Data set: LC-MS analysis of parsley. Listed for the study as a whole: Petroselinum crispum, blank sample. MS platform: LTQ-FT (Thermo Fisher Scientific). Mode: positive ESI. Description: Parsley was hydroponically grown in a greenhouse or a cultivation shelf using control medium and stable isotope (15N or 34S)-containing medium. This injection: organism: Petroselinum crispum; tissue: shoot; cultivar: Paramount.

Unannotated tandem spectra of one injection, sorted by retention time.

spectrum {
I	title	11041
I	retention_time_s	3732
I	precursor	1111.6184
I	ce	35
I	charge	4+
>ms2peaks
648.3221; 131
649.0558; 218
705.1717; 400
706.0387; 103
1013.1536; 287
1364.8534; 134
1365.5876; 124
1518.7826; 596
1519.4574; 999
1520.1387; 820
}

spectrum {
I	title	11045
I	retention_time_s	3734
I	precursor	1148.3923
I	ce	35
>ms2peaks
770.1657; 821
870.3556; 515
876.5682; 999
926.5398; 832
961.9186; 697
985.7476; 661
1016.2299; 566
1045.7968; 581
1061.2917; 893
1137.9977; 799
}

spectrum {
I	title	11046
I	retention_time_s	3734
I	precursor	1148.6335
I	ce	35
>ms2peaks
770.7759; 245
827.0533; 372
876.4570; 409
877.2002; 614
905.1066; 253
912.3646; 256
926.0090; 314
926.7156; 391
961.5519; 415
962.3096; 999
}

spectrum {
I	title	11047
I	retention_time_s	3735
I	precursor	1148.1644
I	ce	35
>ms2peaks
542.7557; 504
617.5399; 618
637.1326; 999
867.6134; 537
912.6804; 460
1029.6823; 492
1047.1041; 482
1057.5603; 636
1131.0081; 658
1141.5769; 698
}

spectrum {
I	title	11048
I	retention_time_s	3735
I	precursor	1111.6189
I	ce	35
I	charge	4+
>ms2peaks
648.5972; 170
705.2115; 243
706.0593; 95
950.4163; 85
1013.3621; 210
1364.4474; 106
1365.4974; 69
1518.8929; 387
1519.6770; 999
1520.7092; 147
}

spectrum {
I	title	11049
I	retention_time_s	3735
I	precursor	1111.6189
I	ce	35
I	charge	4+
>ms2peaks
759.1185; 498
890.6019; 370
893.6832; 238
930.8075; 999
980.5431; 286
1011.2698; 177
1068.1283; 311
1082.4070; 272
1093.7378; 771
1118.4177; 272
}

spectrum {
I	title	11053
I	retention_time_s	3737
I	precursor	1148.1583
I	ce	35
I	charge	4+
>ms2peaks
811.4792; 404
911.2758; 375
926.1211; 899
962.2189; 436
985.2072; 373
1164.8146; 380
1334.6266; 692
1370.5016; 372
1419.9027; 911
1526.0795; 999
}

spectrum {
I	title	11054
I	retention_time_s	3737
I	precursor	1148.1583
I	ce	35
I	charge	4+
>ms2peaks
876.7261; 263
926.1970; 293
961.5194; 350
962.2266; 290
1334.6880; 999
1335.3550; 578
1370.2910; 302
1370.9965; 264
1420.4008; 367
1470.0966; 161
}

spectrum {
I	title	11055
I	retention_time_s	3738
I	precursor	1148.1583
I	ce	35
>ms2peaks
564.5162; 735
608.0992; 491
617.1199; 538
686.5589; 704
735.2184; 999
742.4428; 753
770.8218; 548
813.1086; 992
823.4700; 888
867.3000; 465
}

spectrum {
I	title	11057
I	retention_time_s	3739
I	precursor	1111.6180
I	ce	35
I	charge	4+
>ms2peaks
648.3055; 105
648.9927; 109
705.2550; 402
705.9828; 113
1013.7229; 407
1365.1616; 223
1409.9000; 109
1519.3151; 979
1520.0077; 999
1520.6840; 440
}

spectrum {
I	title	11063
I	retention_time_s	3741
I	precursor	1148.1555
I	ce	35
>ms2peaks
876.4260; 999
889.6334; 588
896.6329; 476
926.2463; 625
961.5687; 392
988.8052; 374
1001.2733; 426
1039.8762; 394
1077.0165; 752
1078.1385; 853
}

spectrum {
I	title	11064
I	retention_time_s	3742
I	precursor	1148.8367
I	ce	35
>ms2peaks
686.6277; 253
770.6452; 666
813.2454; 181
827.1172; 470
876.7786; 987
905.1948; 252
912.2378; 190
926.2384; 999
961.4485; 788
962.1338; 890
}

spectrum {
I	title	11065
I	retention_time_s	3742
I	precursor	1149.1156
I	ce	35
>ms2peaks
770.7576; 291
827.3802; 402
876.5094; 228
877.2625; 615
905.3252; 148
912.1980; 140
926.2899; 498
927.1852; 235
961.8192; 999
962.6991; 522
}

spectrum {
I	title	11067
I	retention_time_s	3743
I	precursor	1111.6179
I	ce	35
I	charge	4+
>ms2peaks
648.6288; 182
705.2689; 341
706.1800; 94
1013.2039; 162
1013.8843; 163
1364.8776; 104
1518.5297; 81
1519.3185; 891
1520.1257; 999
1576.5217; 95
}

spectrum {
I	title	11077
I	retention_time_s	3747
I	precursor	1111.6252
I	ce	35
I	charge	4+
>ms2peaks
468.8784; 307
540.3057; 364
704.8512; 697
802.2791; 312
947.9443; 273
1090.4202; 999
1252.9630; 446
1518.3472; 588
1519.2371; 593
1587.7736; 502
}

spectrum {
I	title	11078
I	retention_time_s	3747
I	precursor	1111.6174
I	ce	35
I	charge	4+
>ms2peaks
648.3959; 88
696.0332; 61
705.1686; 326
1013.1125; 187
1050.8923; 54
1364.2129; 92
1364.9504; 76
1408.7765; 59
1518.3066; 134
1519.3357; 999
}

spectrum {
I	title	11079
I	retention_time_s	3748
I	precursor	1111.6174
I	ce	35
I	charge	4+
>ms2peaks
451.5609; 381
900.6428; 460
946.7877; 363
983.9932; 440
1013.4653; 377
1033.1104; 511
1079.5791; 788
1094.3474; 297
1433.8091; 304
1447.7533; 999
}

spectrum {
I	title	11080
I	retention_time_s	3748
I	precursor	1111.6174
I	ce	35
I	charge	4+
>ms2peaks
648.5931; 271
705.1091; 367
860.1519; 75
1013.1069; 331
1364.0170; 94
1364.7332; 167
1408.8417; 131
1409.8105; 86
1518.8453; 999
1519.5216; 995
}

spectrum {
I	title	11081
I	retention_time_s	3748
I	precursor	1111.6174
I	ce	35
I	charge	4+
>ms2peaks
648.7412; 99
705.2658; 182
706.1893; 75
1013.7585; 168
1364.6440; 81
1365.4684; 47
1518.8346; 145
1519.9803; 999
}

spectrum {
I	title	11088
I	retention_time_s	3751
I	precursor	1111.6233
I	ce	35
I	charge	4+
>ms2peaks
703.6182; 968
704.9609; 999
810.1520; 823
952.1698; 616
1007.6300; 914
1011.7567; 649
1086.5769; 580
1364.7684; 531
1518.4778; 716
1519.3837; 909
}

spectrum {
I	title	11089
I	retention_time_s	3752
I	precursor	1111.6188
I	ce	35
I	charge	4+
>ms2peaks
648.4291; 153
705.1926; 240
1012.9043; 259
1050.7598; 110
1364.2445; 297
1408.6866; 131
1486.8953; 90
1518.8239; 999
1519.5349; 421
1575.5341; 114
}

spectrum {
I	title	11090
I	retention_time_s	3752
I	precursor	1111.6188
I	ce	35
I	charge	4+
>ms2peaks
313.3250; 141
625.5358; 330
910.5798; 103
937.5580; 211
966.2832; 111
978.3284; 891
1096.5510; 999
1604.5826; 374
}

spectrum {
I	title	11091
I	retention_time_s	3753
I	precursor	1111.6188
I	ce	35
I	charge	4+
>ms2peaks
648.2805; 113
648.9044; 57
705.0703; 392
1013.0302; 301
1364.1840; 63
1364.9336; 119
1408.9625; 77
1409.8536; 93
1518.8173; 787
1519.7045; 999
}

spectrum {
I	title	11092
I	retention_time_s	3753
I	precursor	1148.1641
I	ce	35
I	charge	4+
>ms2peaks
770.7309; 101
876.7573; 190
926.1687; 225
961.7397; 335
1334.8806; 999
1369.8450; 106
1370.5607; 310
1419.8782; 170
1420.6117; 119
1469.2167; 196
}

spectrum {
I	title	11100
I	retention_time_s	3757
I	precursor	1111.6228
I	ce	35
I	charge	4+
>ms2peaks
788.0436; 199
882.6556; 382
949.9062; 191
1034.7188; 316
1093.5450; 181
1094.2246; 365
1409.2240; 289
1510.1100; 315
1518.6403; 999
1627.6785; 255
}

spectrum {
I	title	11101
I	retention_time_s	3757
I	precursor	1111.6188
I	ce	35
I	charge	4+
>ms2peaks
535.3760; 123
648.2283; 90
705.1847; 144
861.3102; 86
950.4589; 139
1013.3823; 189
1363.9979; 224
1408.7490; 187
1518.5286; 264
1519.2843; 999
}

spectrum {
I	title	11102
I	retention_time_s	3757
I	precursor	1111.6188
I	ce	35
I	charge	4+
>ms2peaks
731.6324; 507
922.4119; 362
945.9337; 824
1022.5303; 367
1067.6288; 698
1069.0291; 412
1094.2462; 288
1351.4952; 999
1363.9264; 605
1408.7155; 371
}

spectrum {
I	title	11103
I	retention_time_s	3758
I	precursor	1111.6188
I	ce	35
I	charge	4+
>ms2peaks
592.1108; 73
648.3096; 79
649.0127; 69
705.1418; 388
1013.1744; 309
1364.7841; 102
1409.8473; 88
1518.8297; 730
1519.5150; 999
1576.3058; 81
}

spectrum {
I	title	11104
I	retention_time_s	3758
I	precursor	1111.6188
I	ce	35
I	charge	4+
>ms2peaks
648.9334; 77
705.1762; 272
705.9933; 70
1013.1360; 135
1013.7584; 148
1364.9753; 159
1408.8055; 78
1519.3066; 999
1520.2433; 834
1576.1174; 105
}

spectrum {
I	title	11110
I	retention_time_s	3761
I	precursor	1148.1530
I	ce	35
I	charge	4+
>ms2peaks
761.9192; 565
911.9680; 504
961.6547; 597
1044.5740; 400
1129.5524; 457
1130.8020; 351
1334.2581; 938
1335.1302; 999
1370.3138; 470
1419.6068; 745
}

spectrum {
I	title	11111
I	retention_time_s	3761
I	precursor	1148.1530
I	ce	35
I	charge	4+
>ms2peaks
826.9456; 233
912.4924; 234
926.2345; 316
961.7075; 432
1334.6975; 999
1335.4270; 425
1370.4951; 781
1419.7649; 411
1420.4658; 285
1469.3641; 415
}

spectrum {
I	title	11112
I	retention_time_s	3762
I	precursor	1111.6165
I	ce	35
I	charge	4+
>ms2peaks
648.6439; 122
705.2107; 278
706.0630; 94
1013.2776; 147
1013.9651; 130
1364.9071; 66
1365.7111; 78
1518.5182; 99
1519.2646; 627
1520.1534; 999
}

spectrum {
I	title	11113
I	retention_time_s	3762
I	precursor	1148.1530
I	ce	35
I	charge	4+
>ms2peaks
876.8711; 398
961.7692; 463
1334.7069; 999
1335.4384; 689
1369.8270; 179
1370.6339; 661
1419.8615; 585
1420.5687; 216
1469.9011; 262
1526.1871; 179
}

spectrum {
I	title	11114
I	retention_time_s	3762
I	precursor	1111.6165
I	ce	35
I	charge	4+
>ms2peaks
391.3513; 325
447.1286; 627
843.3231; 415
877.4856; 441
883.3717; 654
912.3491; 414
1082.5280; 185
1094.7124; 273
1517.0018; 999
1587.1852; 415
}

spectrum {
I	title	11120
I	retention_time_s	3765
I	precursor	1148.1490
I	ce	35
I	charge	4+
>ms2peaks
820.3860; 343
827.1851; 336
876.5557; 769
926.0701; 582
961.8225; 368
1334.3071; 981
1335.1095; 755
1369.8041; 833
1419.7400; 999
1468.8558; 468
}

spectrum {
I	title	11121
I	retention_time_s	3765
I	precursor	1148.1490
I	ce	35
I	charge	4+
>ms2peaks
876.7765; 209
926.3241; 328
961.5375; 436
962.4543; 223
1334.6603; 999
1335.3744; 526
1370.5299; 603
1420.0281; 684
1469.3011; 362
1526.1937; 336
}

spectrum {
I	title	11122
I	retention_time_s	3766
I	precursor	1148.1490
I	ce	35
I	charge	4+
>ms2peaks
848.8317; 999
903.6952; 246
930.6919; 169
989.5725; 451
1007.7671; 254
1024.5208; 663
1089.0464; 162
1117.8475; 162
1144.9268; 179
1589.1659; 284
}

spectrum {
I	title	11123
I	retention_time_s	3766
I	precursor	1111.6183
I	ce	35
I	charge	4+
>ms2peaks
592.0652; 50
648.6470; 91
704.8937; 116
705.5776; 125
1013.3752; 173
1364.7963; 147
1408.8329; 47
1518.6155; 139
1519.5266; 999
1576.1177; 46
}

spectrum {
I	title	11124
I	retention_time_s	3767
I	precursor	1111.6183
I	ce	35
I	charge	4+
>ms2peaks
735.4290; 211
815.5881; 256
850.8964; 993
1022.2871; 259
1025.6669; 699
1074.9373; 319
1092.8064; 627
1316.2076; 999
1362.0065; 191
}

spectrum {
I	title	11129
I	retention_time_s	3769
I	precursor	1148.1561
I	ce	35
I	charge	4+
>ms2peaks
827.0386; 529
867.6770; 305
876.6395; 654
961.8859; 765
1042.8479; 315
1121.9125; 417
1334.7017; 999
1370.2870; 631
1419.9476; 568
1469.1617; 668
}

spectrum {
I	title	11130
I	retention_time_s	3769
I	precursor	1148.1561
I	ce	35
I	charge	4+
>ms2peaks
770.5612; 191
876.9858; 298
926.3196; 323
961.4552; 223
962.2220; 303
1334.3263; 335
1335.0920; 999
1370.6688; 550
1420.1128; 660
1469.1758; 237
}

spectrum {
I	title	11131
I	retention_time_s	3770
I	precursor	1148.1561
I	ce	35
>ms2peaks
550.2960; 934
774.2492; 999
795.1339; 570
985.7510; 473
1067.4508; 401
1090.5795; 509
1103.6259; 900
1104.4280; 873
1119.5986; 429
1130.3833; 536
}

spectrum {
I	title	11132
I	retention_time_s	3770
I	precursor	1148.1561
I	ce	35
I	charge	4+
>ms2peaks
770.7101; 130
876.9532; 214
926.3553; 154
961.8489; 360
962.6199; 112
1335.0045; 999
1370.1921; 224
1370.9160; 213
1419.8737; 458
1469.9508; 154
}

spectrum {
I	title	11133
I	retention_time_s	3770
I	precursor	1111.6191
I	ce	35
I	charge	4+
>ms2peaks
442.5194; 164
779.5553; 417
931.5536; 214
949.0950; 555
958.1569; 180
1052.4153; 185
1090.0244; 999
1093.8020; 174
1179.0416; 174
1881.9357; 350
}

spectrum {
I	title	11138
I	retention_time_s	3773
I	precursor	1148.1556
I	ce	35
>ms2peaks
426.2768; 401
617.5425; 411
679.6545; 393
928.4908; 662
948.7283; 643
967.9048; 634
1077.2607; 696
1086.2208; 440
1104.0382; 545
1104.7001; 999
}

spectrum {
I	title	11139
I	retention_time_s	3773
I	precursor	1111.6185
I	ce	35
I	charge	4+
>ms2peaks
537.1882; 221
791.2104; 220
920.8328; 999
1037.9041; 607
1067.5751; 246
1075.1484; 721
1092.5480; 834
1093.7910; 833
1113.4293; 381
1129.8142; 205
}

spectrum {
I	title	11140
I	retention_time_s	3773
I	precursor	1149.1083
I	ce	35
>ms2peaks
686.7106; 211
770.8517; 444
827.2167; 518
828.0720; 227
876.9155; 946
877.7660; 210
925.9805; 253
926.6307; 664
961.8540; 999
962.8188; 656
}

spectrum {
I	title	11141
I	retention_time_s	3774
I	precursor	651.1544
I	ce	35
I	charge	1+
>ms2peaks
271.0819; 999
433.1091; 61
519.1227; 651
565.1392; 49
}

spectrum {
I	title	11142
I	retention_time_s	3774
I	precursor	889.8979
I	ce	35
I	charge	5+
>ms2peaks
519.1769; 60
648.5646; 202
696.4039; 88
705.0159; 533
736.9406; 121
988.6016; 59
1012.8951; 999
1045.4780; 61
1088.1821; 162
1364.4690; 82
}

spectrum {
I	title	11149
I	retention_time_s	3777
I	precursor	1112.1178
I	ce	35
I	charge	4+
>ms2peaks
601.4985; 344
648.4982; 241
938.6705; 247
1010.2292; 999
1012.6873; 469
1069.6454; 252
1093.6785; 301
1103.4659; 422
1131.2805; 283
1364.5905; 433
}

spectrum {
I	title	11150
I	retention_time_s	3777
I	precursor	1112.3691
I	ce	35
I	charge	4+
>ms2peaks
648.4544; 141
705.0439; 300
705.8657; 68
1013.0168; 365
1364.3766; 163
1408.8474; 114
1409.7953; 86
1486.5729; 61
1518.8383; 830
1519.6067; 999
}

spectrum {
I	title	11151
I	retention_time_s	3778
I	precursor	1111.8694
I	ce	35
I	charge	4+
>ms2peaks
592.1071; 474
639.4534; 116
663.0748; 168
855.7190; 184
1017.7812; 324
1062.9689; 308
1075.3973; 376
1077.8000; 999
1093.0856; 480
1518.5748; 389
}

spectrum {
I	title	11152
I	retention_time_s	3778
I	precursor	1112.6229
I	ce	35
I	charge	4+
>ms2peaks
639.6136; 55
648.6676; 180
704.8962; 188
705.6001; 239
1013.1162; 166
1364.2188; 111
1364.8922; 93
1408.9071; 98
1518.8190; 682
1519.5698; 999
}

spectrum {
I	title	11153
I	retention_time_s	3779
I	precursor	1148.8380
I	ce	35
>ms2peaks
770.6169; 304
820.2482; 144
827.2418; 434
869.6202; 146
876.6058; 634
904.8693; 134
905.7499; 119
911.9200; 117
926.2855; 587
961.8158; 999
}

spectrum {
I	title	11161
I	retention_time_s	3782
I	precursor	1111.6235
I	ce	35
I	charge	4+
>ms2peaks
659.6667; 273
803.7167; 301
816.4064; 158
957.5521; 211
982.2897; 159
998.4197; 408
1066.7708; 286
1077.6252; 465
1157.1796; 329
1363.8373; 999
}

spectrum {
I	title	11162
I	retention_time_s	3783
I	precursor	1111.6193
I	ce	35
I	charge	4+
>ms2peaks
591.9067; 45
648.6838; 131
696.1780; 48
705.1488; 268
1013.1528; 231
1408.9269; 93
1409.9189; 82
1487.0563; 46
1518.4047; 81
1519.1959; 999
}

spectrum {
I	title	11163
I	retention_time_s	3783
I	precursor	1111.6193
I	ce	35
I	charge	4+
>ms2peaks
923.7742; 500
982.3901; 261
1012.6871; 948
1014.0393; 393
1019.4915; 247
1021.3275; 377
1092.7917; 513
1095.9985; 999
1097.2986; 520
1410.6710; 486
}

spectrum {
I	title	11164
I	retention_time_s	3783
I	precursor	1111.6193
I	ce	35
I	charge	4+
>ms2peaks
592.4142; 68
648.6931; 180
696.5065; 77
705.2317; 387
859.7297; 66
1012.9996; 244
1364.6451; 349
1408.8649; 78
1518.7887; 790
1519.5798; 999
}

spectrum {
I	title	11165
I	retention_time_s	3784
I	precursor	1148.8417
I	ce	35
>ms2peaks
686.7759; 162
770.5743; 413
827.1930; 545
867.7770; 150
876.4868; 431
877.1205; 311
905.1913; 230
926.1974; 724
961.7091; 999
962.8842; 121
}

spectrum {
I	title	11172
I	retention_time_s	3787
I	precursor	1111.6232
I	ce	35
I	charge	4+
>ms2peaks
754.4604; 224
841.9235; 170
850.5623; 334
931.5948; 347
1093.6091; 999
1094.5084; 417
1095.1552; 391
1417.0236; 669
1519.8025; 395
1586.1586; 327
}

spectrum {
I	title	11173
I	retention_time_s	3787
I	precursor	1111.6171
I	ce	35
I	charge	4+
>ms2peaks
592.4706; 53
648.6821; 87
705.1963; 124
860.1115; 67
1013.0825; 186
1364.0699; 128
1364.9724; 61
1408.7987; 68
1519.1833; 999
1576.0450; 91
}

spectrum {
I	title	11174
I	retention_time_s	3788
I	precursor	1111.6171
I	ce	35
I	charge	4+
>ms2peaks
568.4858; 286
631.4489; 418
639.5231; 999
671.1191; 479
856.1160; 270
947.6443; 373
962.4210; 983
1019.2800; 320
1069.2635; 678
1085.9620; 659
}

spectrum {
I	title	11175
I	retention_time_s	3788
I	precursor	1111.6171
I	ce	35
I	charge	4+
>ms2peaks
591.9639; 79
648.6503; 140
704.7919; 135
705.4849; 159
1013.2015; 272
1364.2261; 93
1408.8508; 129
1518.3749; 176
1518.9926; 682
1519.6830; 999
}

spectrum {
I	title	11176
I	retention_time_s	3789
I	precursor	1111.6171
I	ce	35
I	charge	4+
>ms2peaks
648.6101; 178
705.2073; 304
706.0475; 100
1013.4790; 221
1364.1993; 81
1364.9762; 134
1408.9486; 79
1518.7008; 213
1519.3462; 999
1520.0703; 713
}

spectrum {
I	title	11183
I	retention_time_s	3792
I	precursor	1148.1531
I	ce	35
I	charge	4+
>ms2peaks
827.2041; 291
876.6898; 291
926.2026; 312
961.7291; 481
1334.7446; 999
1335.5094; 405
1370.1278; 525
1419.6542; 472
1420.3958; 360
1469.5741; 365
}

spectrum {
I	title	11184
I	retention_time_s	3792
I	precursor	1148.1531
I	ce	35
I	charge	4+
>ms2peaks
770.8126; 519
876.5396; 210
961.5259; 663
1043.5398; 290
1087.2900; 270
1089.5280; 270
1129.8768; 328
1334.6503; 999
1336.2777; 206
1419.6742; 439
}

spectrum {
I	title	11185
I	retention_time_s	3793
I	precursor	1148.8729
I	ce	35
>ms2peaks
827.2305; 487
867.6953; 275
876.4092; 334
877.2318; 691
905.3295; 191
912.3524; 187
926.1810; 806
926.9167; 198
961.8075; 999
962.6079; 375
}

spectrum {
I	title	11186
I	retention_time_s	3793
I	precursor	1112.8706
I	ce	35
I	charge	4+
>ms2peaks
648.6374; 163
705.1603; 335
706.0430; 68
1012.8667; 60
1013.5774; 242
1051.0978; 73
1364.7661; 153
1518.3204; 91
1519.2267; 999
1520.0604; 743
}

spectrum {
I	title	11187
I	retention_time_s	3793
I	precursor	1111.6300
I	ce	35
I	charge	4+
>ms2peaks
621.3964; 240
810.6873; 553
930.2327; 401
942.8025; 167
947.6451; 167
1011.7249; 112
1060.0248; 999
1067.7332; 113
}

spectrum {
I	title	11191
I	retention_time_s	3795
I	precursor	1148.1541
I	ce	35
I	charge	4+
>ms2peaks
827.5686; 275
912.6362; 383
962.0369; 367
1095.2125; 412
1129.5085; 302
1334.3917; 999
1335.4557; 244
1349.1237; 223
1469.6351; 411
1597.1204; 241
}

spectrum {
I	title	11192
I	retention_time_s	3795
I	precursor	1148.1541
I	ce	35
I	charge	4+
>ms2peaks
424.6582; 359
705.4458; 355
749.6715; 999
793.8868; 317
849.7092; 440
961.7421; 350
1010.6439; 382
1093.6022; 349
1103.9858; 397
1370.6807; 338
}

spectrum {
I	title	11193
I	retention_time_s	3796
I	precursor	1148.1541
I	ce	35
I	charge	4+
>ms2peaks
876.6805; 426
926.2783; 504
961.7509; 594
1334.6757; 999
1335.4872; 551
1370.0007; 400
1370.7991; 243
1419.6455; 424
1420.3463; 303
1469.4001; 220
}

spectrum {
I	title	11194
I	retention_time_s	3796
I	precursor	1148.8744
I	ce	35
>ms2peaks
770.7209; 437
827.1759; 708
867.7797; 216
869.2639; 134
876.8875; 587
905.0748; 121
912.3112; 279
925.9877; 230
926.6801; 494
961.9382; 999
}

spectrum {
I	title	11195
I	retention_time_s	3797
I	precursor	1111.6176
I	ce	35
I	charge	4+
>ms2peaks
648.5806; 85
704.8674; 84
705.6069; 180
1013.3298; 206
1364.2098; 56
1365.2152; 94
1518.4845; 76
1519.4811; 999
1520.5658; 67
1576.0591; 49
}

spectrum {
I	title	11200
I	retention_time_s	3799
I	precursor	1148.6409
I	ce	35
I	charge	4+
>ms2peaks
827.1407; 229
876.7469; 520
961.7126; 317
1334.3260; 475
1335.0604; 999
1369.9683; 433
1370.8602; 294
1419.8251; 411
1469.3373; 262
1526.3137; 233
}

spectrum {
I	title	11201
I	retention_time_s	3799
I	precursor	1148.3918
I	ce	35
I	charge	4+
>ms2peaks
840.7196; 365
876.8970; 494
926.4720; 257
1081.5284; 208
1112.3380; 257
1301.2635; 213
1334.4697; 999
1470.0907; 272
1525.4423; 290
1660.1923; 254
}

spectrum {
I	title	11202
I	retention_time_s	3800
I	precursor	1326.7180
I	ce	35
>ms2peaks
990.5492; 311
1008.3887; 424
1026.4421; 480
1080.5441; 391
1127.8608; 465
1139.5741; 326
1215.0502; 999
1220.6050; 406
1238.5869; 465
1239.5902; 272
}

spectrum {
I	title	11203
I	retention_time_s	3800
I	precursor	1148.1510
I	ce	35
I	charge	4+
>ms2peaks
967.5549; 512
1015.9341; 999
1057.9067; 579
1072.8391; 710
1103.1100; 563
1105.8569; 479
1107.3032; 889
1129.2041; 869
1130.2589; 728
1209.7649; 608
}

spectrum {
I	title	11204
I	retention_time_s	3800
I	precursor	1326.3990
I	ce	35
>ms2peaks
743.3950; 388
1008.5321; 391
1026.4199; 567
1127.5094; 605
1139.6982; 330
1186.3696; 306
1202.4937; 463
1214.8903; 999
1220.7111; 876
1238.7206; 800
}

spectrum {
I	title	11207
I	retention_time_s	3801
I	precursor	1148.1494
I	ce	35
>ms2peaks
372.1986; 389
380.3255; 474
513.3171; 736
752.8943; 378
901.4844; 417
984.8752; 819
996.6873; 373
1041.7528; 841
1103.6943; 399
1116.8459; 999
}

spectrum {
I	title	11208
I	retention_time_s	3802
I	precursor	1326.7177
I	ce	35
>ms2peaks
725.2432; 265
1008.5950; 593
1026.4067; 738
1080.5293; 486
1127.6488; 480
1139.4971; 664
1214.9558; 999
1220.5273; 599
1221.5525; 260
1238.6305; 734
}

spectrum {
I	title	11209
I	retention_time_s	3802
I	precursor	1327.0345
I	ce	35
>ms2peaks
725.3398; 521
743.2930; 412
1008.5371; 656
1026.3464; 820
1080.7217; 559
1139.5842; 445
1215.0625; 999
1220.6177; 469
1238.5330; 732
1239.6255; 565
}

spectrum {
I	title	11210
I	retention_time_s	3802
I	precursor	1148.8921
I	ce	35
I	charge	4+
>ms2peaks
827.6639; 201
926.2686; 419
961.8159; 468
1334.6949; 999
1335.3264; 446
1335.9646; 262
1370.5815; 508
1419.7235; 425
1420.6161; 337
1469.5697; 403
}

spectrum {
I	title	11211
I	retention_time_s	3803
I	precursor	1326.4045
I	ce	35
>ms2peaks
707.4117; 367
1006.7209; 374
1008.4803; 287
1026.3450; 491
1027.4205; 280
1121.6438; 254
1214.6737; 382
1215.4169; 237
1220.6108; 999
1238.7324; 492
}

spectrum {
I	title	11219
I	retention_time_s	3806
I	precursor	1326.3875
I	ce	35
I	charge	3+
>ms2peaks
1026.4862; 103
1139.4838; 118
1214.8409; 141
1369.2939; 362
1369.9332; 468
1419.1622; 510
1475.6909; 999
1616.8121; 446
1617.4630; 717
1691.1473; 117
}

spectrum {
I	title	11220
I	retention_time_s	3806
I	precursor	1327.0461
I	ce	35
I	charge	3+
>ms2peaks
1215.1920; 146
1369.7102; 383
1370.4731; 316
1419.4452; 281
1420.1625; 139
1462.7150; 150
1475.7625; 346
1476.4926; 484
1604.5621; 125
1618.0099; 999
}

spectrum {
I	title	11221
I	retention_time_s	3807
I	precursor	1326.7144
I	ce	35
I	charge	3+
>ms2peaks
1214.9541; 168
1238.6766; 128
1369.3223; 244
1369.9766; 697
1418.7848; 105
1419.5883; 334
1475.8477; 875
1617.3192; 999
1618.0240; 354
1690.9423; 103
}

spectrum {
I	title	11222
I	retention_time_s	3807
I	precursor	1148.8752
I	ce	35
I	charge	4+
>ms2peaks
876.7101; 308
926.2617; 310
961.8701; 500
1334.6067; 999
1335.5688; 599
1370.2545; 374
1371.0406; 225
1419.7275; 404
1420.6372; 191
1469.2965; 297
}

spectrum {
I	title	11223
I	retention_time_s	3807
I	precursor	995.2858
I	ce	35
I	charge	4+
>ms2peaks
859.6611; 490
908.8733; 553
909.4828; 380
913.4550; 516
1080.1527; 710
1080.8179; 894
1129.8713; 999
1186.3901; 374
1215.1151; 958
1370.0282; 225
}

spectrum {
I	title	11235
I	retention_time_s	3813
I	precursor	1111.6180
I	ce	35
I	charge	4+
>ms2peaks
499.4564; 315
575.3068; 359
705.1960; 999
1063.9513; 285
1083.7229; 410
1093.7914; 729
1118.9419; 304
1296.0206; 487
1363.5111; 683
1519.2655; 518
}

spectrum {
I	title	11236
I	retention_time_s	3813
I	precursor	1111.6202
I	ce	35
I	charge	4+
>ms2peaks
648.5978; 462
705.0070; 355
860.2043; 147
1013.1345; 665
1151.2019; 178
1364.2684; 364
1409.7369; 175
1413.7961; 139
1518.7462; 999
1519.5409; 582
}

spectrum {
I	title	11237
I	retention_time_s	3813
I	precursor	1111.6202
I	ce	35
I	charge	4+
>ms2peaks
557.5049; 612
723.6228; 233
950.5168; 245
951.9781; 445
978.9695; 999
1058.7593; 398
1067.4490; 389
1075.4214; 263
1088.6475; 297
1093.9055; 522
}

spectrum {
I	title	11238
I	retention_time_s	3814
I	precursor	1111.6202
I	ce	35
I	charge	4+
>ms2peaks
648.6445; 204
696.2643; 57
705.1558; 259
1013.0093; 127
1364.2018; 113
1365.1381; 101
1408.8199; 89
1409.8759; 47
1518.8135; 493
1519.6069; 999
}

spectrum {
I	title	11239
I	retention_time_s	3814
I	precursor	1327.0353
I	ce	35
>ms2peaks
707.4451; 347
743.2737; 376
1008.6469; 628
1026.5250; 719
1027.6550; 318
1202.6364; 338
1215.0640; 999
1220.4392; 553
1238.6252; 620
1239.7875; 560
}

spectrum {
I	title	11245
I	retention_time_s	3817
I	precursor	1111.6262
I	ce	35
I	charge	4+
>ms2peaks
648.5027; 241
669.5552; 98
704.8530; 494
806.8594; 225
1017.8667; 111
1069.5973; 215
1518.4164; 999
1519.6981; 95
1575.5961; 150
1724.2081; 91
}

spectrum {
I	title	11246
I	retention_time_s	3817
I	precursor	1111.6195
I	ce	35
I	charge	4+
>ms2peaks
648.6919; 129
704.7635; 215
705.6202; 120
1012.8157; 175
1036.4004; 109
1050.7094; 115
1094.5371; 150
1518.5499; 999
1519.3511; 651
1575.5828; 218
}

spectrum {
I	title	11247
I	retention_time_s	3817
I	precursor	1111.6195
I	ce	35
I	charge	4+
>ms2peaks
474.3209; 81
553.6677; 198
789.0243; 150
819.4525; 196
1036.3369; 105
1049.1675; 630
1081.9567; 297
1088.0856; 344
1093.6235; 999
}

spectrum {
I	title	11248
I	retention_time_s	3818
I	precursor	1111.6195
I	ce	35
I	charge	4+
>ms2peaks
648.5308; 190
705.0088; 215
705.6918; 88
1013.0360; 238
1050.8036; 68
1364.1627; 132
1408.8187; 122
1518.8688; 999
1519.7357; 503
1575.3453; 69
}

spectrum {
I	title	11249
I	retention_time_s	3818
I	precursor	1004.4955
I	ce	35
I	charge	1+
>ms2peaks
308.1513; 81
824.5986; 46
841.4668; 82
857.4813; 45
968.3828; 81
975.6422; 73
985.7043; 102
986.3843; 999
}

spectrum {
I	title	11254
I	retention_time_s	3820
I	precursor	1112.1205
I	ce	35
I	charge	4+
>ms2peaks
582.7406; 827
705.0662; 724
789.3884; 491
810.0096; 433
947.6007; 352
1012.7920; 579
1089.2664; 999
1188.0239; 594
1518.6672; 352
1519.3242; 405
}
